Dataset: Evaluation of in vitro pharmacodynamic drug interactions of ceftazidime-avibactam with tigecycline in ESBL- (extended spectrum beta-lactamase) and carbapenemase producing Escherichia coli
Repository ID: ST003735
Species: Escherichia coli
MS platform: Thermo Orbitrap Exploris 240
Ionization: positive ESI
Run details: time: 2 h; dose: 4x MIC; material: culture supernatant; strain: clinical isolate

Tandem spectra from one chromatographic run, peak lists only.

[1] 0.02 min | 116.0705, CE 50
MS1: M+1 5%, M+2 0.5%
# High, 50-100%
70.065
# Mid, 15-50%
116.071

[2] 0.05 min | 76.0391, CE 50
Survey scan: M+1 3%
# High, 50-100%
76.039
# Mid, 15-50%
45.263

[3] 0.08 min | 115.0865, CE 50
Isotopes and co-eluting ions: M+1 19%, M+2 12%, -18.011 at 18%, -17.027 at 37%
# High, 50-100%
70.065
# Low, 0-15%
115.087 / 88.251 / 65.375 / 68.480 / 46.060 / 46.824 / 112.537 / 73.715

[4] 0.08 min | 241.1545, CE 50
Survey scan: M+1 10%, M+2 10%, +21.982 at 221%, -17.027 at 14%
# High, 50-100%
82.065 / 72.081 / 70.065 / 241.152 / 127.033
# Mid, 15-50%
136.014

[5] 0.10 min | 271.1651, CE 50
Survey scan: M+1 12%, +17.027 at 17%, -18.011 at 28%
# High, 50-100%
228.417
# Mid, 15-50%
94.130 / 65.423 / 245.886

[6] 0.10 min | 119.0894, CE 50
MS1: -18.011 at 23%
# High, 50-100%
73.084
# Mid, 15-50%
89.544 / 50.705

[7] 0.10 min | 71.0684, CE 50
# High, 50-100%
71.068
# Low, 0-15%
42.433

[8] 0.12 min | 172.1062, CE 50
# High, 50-100%
126.101 / 55.483 / 129.906 / 56.664
# Mid, 15-50%
75.583 / 75.514

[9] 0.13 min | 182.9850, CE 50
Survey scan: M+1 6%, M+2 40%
# High, 50-100%
70.065 / 50.042 / 72.081 / 101.972 / 93.113

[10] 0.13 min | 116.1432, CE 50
# High, 50-100%
70.065

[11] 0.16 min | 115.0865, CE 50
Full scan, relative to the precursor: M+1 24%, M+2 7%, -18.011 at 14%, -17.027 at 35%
# High, 50-100%
70.065
# Low, 0-15%
115.086 / 46.481 / 101.090

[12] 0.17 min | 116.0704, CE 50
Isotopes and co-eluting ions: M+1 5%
# High, 50-100%
70.065
# Mid, 15-50%
116.071

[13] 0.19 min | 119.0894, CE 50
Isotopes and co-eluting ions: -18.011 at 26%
# High, 50-100%
73.084 / 46.014 / 109.916
# Mid, 15-50%
89.924 / 91.898

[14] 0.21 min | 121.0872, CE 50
# High, 50-100%
121.084 / 74.078
# Mid, 15-50%
104.057 / 104.070 / 56.049 / 94.073
# Low, 0-15%
44.988

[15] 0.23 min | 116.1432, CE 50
# High, 50-100%
70.065

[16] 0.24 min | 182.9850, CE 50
# High, 50-100%
72.081 / 70.065 / 139.059 / 137.891 / 87.865 / 44.049

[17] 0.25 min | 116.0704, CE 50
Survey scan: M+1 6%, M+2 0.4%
# High, 50-100%
70.065
# Mid, 15-50%
116.070

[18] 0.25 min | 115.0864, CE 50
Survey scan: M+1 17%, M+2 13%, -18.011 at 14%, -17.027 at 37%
# High, 50-100%
70.065
# Low, 0-15%
115.086 / 107.012

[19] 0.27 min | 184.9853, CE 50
# High, 50-100%
56.216 / 60.314

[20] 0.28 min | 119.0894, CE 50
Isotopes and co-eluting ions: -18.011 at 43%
# High, 50-100%
73.084
# Mid, 15-50%
61.030 / 83.506 / 45.318 / 77.780 / 111.008

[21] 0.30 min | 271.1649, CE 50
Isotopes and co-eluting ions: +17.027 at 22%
# High, 50-100%
228.419
# Mid, 15-50%
70.065 / 72.093 / 146.909 / 86.828 / 96.366 / 61.647 / 108.442 / 55.236 / 53.186

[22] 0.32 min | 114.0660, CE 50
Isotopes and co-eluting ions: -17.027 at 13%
# High, 50-100%
44.049 / 114.066
# Mid, 15-50%
68.050 / 68.045

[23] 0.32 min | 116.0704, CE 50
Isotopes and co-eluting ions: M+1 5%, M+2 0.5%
# High, 50-100%
70.065
# Mid, 15-50%
116.071

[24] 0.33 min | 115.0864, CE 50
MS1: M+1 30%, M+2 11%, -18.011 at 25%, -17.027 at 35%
# High, 50-100%
70.065
# Low, 0-15%
115.087 / 61.054 / 78.081

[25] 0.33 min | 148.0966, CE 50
# High, 50-100%
84.044
# Mid, 15-50%
56.050 / 62.497 / 47.200 / 60.749

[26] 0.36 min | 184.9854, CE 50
# High, 50-100%
105.551 / 85.573 / 43.059 / 94.879 / 113.636 / 50.934

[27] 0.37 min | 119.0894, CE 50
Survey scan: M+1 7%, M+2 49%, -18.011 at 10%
# High, 50-100%
73.084
# Mid, 15-50%
41.440 / 45.447 / 46.989

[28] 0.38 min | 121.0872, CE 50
# High, 50-100%
74.079 / 121.084 / 104.058
# Mid, 15-50%
93.070 / 57.053 / 43.917 / 61.980

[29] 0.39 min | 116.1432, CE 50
# High, 50-100%
70.065

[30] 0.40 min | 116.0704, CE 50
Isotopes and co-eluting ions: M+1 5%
# High, 50-100%
70.065
# Mid, 15-50%
116.071

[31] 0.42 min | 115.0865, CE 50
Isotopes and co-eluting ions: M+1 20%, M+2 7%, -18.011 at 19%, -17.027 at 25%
# High, 50-100%
70.065
# Low, 0-15%
115.087 / 66.495 / 64.694 / 70.157 / 41.752

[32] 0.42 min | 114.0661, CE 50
# High, 50-100%
44.049 / 114.066 / 68.049
# Mid, 15-50%
73.028

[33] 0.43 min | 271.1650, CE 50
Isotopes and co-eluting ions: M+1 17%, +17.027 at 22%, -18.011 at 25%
# High, 50-100%
228.428 / 70.065 / 59.077 / 61.468 / 56.367
# Mid, 15-50%
78.313 / 205.462 / 57.723

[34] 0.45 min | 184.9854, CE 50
# High, 50-100%
56.054 / 69.526 / 120.557 / 53.811 / 110.621

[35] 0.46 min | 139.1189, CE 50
# High, 50-100%
70.065 / 139.123 / 92.110

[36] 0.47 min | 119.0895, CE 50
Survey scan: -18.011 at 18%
# High, 50-100%
73.084
# Mid, 15-50%
73.958 / 43.424 / 93.369 / 47.767

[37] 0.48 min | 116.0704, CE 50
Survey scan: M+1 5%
# High, 50-100%
70.065
# Mid, 15-50%
116.071

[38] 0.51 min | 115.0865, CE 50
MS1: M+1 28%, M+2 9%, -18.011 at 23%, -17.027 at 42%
# High, 50-100%
70.065
# Low, 0-15%
115.087 / 109.797 / 42.181 / 105.507

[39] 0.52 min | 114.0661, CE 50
# High, 50-100%
114.066 / 44.049
# Mid, 15-50%
68.050

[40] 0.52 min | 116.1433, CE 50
# High, 50-100%
70.065

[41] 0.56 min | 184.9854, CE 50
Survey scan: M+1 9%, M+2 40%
# High, 50-100%
93.156 / 157.102 / 42.663 / 73.195 / 54.427 / 143.161 / 43.365 / 65.657

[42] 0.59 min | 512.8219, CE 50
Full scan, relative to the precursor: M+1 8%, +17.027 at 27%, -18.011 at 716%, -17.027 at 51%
# High, 50-100%
228.403 / 228.435
# Mid, 15-50%
106.047 / 92.622 / 97.717 / 94.894 / 84.714

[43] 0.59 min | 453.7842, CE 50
# High, 50-100%
228.408 / 318.793
# Mid, 15-50%
91.217 / 98.642 / 96.814 / 172.859 / 67.487

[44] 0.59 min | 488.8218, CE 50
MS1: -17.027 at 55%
# High, 50-100%
228.418
# Low, 0-15%
228.444 / 83.106 / 111.301 / 245.160 / 243.982 / 79.382

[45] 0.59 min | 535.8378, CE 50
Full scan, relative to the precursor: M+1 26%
# High, 50-100%
82.923 / 105.082 / 284.122 / 110.853 / 67.045

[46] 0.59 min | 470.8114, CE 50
# High, 50-100%
228.417
# Low, 0-15%
197.974 / 138.466 / 167.180 / 223.798 / 80.777

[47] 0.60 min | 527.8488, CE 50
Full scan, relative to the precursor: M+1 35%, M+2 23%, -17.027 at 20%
# High, 50-100%
228.407 / 228.489 / 82.728
# Mid, 15-50%
102.707

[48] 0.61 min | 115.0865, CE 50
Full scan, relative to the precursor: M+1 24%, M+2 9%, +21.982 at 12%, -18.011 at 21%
# High, 50-100%
70.065
# Low, 0-15%
115.087 / 94.156 / 86.263

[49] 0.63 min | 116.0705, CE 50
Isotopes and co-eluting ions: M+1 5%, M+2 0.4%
# High, 50-100%
70.065
# Mid, 15-50%
116.071

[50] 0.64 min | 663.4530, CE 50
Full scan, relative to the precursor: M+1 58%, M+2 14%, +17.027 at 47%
# High, 50-100%
495.267 / 327.077
# Mid, 15-50%
439.204 / 383.140 / 551.329
# Low, 0-15%
325.005 / 117.931

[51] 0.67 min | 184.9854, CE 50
# High, 50-100%
117.980 / 86.097 / 156.094 / 116.973

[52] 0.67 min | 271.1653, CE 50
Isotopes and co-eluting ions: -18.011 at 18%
# High, 50-100%
70.065 / 53.063 / 79.020 / 203.167

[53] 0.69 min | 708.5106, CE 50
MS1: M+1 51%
# High, 50-100%
495.264 / 327.077 / 551.329 / 383.141
# Mid, 15-50%
439.203 / 607.394
# Low, 0-15%
251.046 / 233.037 / 583.838 / 580.863

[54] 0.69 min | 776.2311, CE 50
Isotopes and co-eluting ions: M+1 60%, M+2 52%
# High, 50-100%
285.009 / 225.043 / 355.068 / 149.045 / 299.060 / 281.051
# Mid, 15-50%
266.999 / 268.980 / 359.030 / 91.057

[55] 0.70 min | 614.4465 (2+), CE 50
# High, 50-100%
227.201
# Low, 0-15%
133.086

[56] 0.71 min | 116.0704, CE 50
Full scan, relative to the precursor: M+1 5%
# High, 50-100%
70.065
# Mid, 15-50%
116.070

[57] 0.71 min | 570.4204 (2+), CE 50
# High, 50-100%
227.201
# Low, 0-15%
133.086 / 228.401 / 228.434

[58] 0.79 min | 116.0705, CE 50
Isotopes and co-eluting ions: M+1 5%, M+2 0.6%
# High, 50-100%
70.065
# Mid, 15-50%
116.071

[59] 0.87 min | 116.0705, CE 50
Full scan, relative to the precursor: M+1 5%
# High, 50-100%
70.065
# Mid, 15-50%
116.071

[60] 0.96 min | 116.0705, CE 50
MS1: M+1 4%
# High, 50-100%
70.065
# Mid, 15-50%
116.071

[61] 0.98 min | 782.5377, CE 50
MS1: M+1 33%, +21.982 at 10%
# High, 50-100%
183.149 / 86.096 / 229.155 / 211.144
# Low, 0-15%
342.239 / 231.170 / 185.165 / 326.210 / 261.119 / 301.086

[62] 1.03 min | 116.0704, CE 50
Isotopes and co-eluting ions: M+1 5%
# High, 50-100%
70.065
# Mid, 15-50%
116.070

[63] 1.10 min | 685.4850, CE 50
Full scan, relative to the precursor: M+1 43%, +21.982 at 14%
# High, 50-100%
183.149 / 86.096 / 211.145
# Mid, 15-50%
342.239 / 450.409 / 496.410
# Low, 0-15%
85.998 / 197.156 / 493.960 / 209.837

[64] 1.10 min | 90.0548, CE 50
# High, 50-100%
44.049
# Low, 0-15%
90.055

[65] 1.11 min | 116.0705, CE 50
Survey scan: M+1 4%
# High, 50-100%
70.065
# Mid, 15-50%
116.071

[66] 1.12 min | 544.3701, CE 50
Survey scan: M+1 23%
# High, 50-100%
70.065
# Mid, 15-50%
86.096 / 72.081 / 229.156

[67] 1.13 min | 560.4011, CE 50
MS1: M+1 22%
# High, 50-100%
72.081 / 86.096
# Mid, 15-50%
70.065 / 171.150 / 289.855 / 153.014

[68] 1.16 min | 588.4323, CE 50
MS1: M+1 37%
# High, 50-100%
86.096
# Mid, 15-50%
199.181 / 525.790 / 154.101 / 83.893

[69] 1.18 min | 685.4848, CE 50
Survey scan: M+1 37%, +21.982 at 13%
# High, 50-100%
183.149 / 86.097
# Mid, 15-50%
211.146 / 123.133 / 324.315 / 213.807 / 128.163

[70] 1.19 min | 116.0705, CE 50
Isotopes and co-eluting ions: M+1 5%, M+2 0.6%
# High, 50-100%
70.065
# Mid, 15-50%
116.071

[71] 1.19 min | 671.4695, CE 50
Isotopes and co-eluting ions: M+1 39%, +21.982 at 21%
# High, 50-100%
169.134 / 86.096 / 197.129 / 72.081
# Mid, 15-50%
71.023 / 183.150 / 429.322 / 182.105 / 99.057

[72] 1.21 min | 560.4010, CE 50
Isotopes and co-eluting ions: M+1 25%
# High, 50-100%
228.433 / 228.401
# Mid, 15-50%
72.081
# Low, 0-15%
83.234 / 487.507 / 283.292 / 76.690 / 81.364 / 130.620

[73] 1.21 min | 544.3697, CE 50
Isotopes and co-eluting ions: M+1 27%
# High, 50-100%
70.065
# Mid, 15-50%
86.096 / 286.338 / 89.045 / 71.948 / 144.920

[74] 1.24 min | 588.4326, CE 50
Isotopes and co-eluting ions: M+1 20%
# High, 50-100%
86.096 / 183.883 / 287.069
# Mid, 15-50%
235.957

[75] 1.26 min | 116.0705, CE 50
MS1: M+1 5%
# High, 50-100%
70.065
# Mid, 15-50%
116.071

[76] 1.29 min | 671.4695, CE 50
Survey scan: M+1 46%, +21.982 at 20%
# High, 50-100%
169.133
# Mid, 15-50%
86.096 / 211.145 / 522.481 / 72.081 / 161.875

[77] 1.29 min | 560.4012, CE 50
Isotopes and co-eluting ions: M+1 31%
# High, 50-100%
228.417
# Low, 0-15%
72.081 / 149.538 / 144.253 / 141.286

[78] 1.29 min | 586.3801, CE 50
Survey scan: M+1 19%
# High, 50-100%
228.430
# Mid, 15-50%
228.398 / 86.096
# Low, 0-15%
513.196 / 249.648 / 285.457 / 315.183 / 73.711 / 63.153

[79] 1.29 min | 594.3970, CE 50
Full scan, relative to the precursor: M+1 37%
# High, 50-100%
228.417
# Low, 0-15%
228.392 / 93.073 / 116.777 / 84.330 / 398.863

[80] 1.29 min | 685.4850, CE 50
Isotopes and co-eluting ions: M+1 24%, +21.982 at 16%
# High, 50-100%
183.149 / 86.097 / 657.388 / 596.908

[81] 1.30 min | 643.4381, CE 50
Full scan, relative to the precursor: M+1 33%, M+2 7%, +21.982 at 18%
# High, 50-100%
70.065 / 228.428
# Mid, 15-50%
91.785 / 176.614 / 380.493 / 274.513 / 197.015 / 274.659 / 92.439 / 207.829

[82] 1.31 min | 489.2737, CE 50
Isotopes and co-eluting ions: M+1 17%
# High, 50-100%
86.096 / 70.065
# Mid, 15-50%
181.097 / 175.009

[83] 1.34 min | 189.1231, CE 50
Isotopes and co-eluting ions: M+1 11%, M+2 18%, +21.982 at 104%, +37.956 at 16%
# High, 50-100%
86.097 / 44.049 / 72.081
# Mid, 15-50%
65.910

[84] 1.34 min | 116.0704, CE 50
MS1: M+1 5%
# High, 50-100%
70.065
# Mid, 15-50%
116.071

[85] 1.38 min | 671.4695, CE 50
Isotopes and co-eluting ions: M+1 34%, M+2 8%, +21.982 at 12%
# High, 50-100%
86.096 / 72.080 / 197.127 / 145.935

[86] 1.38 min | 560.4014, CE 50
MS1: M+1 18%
# High, 50-100%
228.417
# Low, 0-15%
228.443 / 106.742 / 119.346 / 299.984 / 149.066 / 88.044

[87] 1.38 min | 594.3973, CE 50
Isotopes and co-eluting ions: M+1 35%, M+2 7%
# High, 50-100%
228.417
# Low, 0-15%
75.917 / 123.754 / 82.413 / 69.944 / 94.409 / 88.531 / 105.537 / 97.787

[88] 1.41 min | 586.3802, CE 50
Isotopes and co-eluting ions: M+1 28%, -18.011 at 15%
# High, 50-100%
86.096 / 228.428
# Mid, 15-50%
513.202 / 118.736 / 72.370 / 111.969 / 79.524 / 96.723

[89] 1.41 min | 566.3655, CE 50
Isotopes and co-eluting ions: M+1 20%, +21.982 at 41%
# High, 50-100%
228.432 / 228.401
# Mid, 15-50%
103.874 / 112.228

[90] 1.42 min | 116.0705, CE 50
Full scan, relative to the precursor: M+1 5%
# High, 50-100%
70.065
# Mid, 15-50%
116.071

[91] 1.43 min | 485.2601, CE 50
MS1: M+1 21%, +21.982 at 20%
# High, 50-100%
228.409
# Low, 0-15%
228.440 / 84.045 / 389.380 / 103.783 / 98.239 / 80.901 / 136.258 / 63.781

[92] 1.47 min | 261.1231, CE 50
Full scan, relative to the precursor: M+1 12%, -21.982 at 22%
# High, 50-100%
70.065 / 136.076 / 120.081 / 197.129 / 107.049 / 84.044
# Mid, 15-50%
68.049 / 86.060 / 56.050 / 98.060

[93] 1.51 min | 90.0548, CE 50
# High, 50-100%
44.049
# Low, 0-15%
90.055

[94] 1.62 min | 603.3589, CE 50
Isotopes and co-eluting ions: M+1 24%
# High, 50-100%
86.096
# Low, 0-15%
245.186 / 132.101 / 69.070 / 200.129 / 246.003 / 72.081 / 102.136 / 276.105 / 99.985

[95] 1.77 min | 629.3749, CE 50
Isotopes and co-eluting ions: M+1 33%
# High, 50-100%
86.096
# Low, 0-15%
245.188 / 70.065 / 69.070 / 226.107 / 132.102 / 182.118 / 346.294 / 383.177 / 97.028

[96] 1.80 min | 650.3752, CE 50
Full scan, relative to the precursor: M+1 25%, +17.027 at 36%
# High, 50-100%
86.096
# Low, 0-15%
245.187 / 120.081 / 132.102

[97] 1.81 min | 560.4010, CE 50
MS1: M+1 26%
# High, 50-100%
228.420 / 70.065 / 72.081 / 86.096
# Mid, 15-50%
168.305

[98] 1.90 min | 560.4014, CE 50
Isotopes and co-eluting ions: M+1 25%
# High, 50-100%
72.081 / 86.096 / 70.065 / 257.215 / 143.120

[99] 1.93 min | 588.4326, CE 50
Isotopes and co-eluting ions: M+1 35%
# High, 50-100%
86.097 / 70.065
# Mid, 15-50%
550.078 / 199.183

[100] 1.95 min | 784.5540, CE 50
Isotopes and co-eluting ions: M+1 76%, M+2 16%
# High, 50-100%
229.154 / 86.096
# Low, 0-15%
185.164 / 470.764 / 451.338
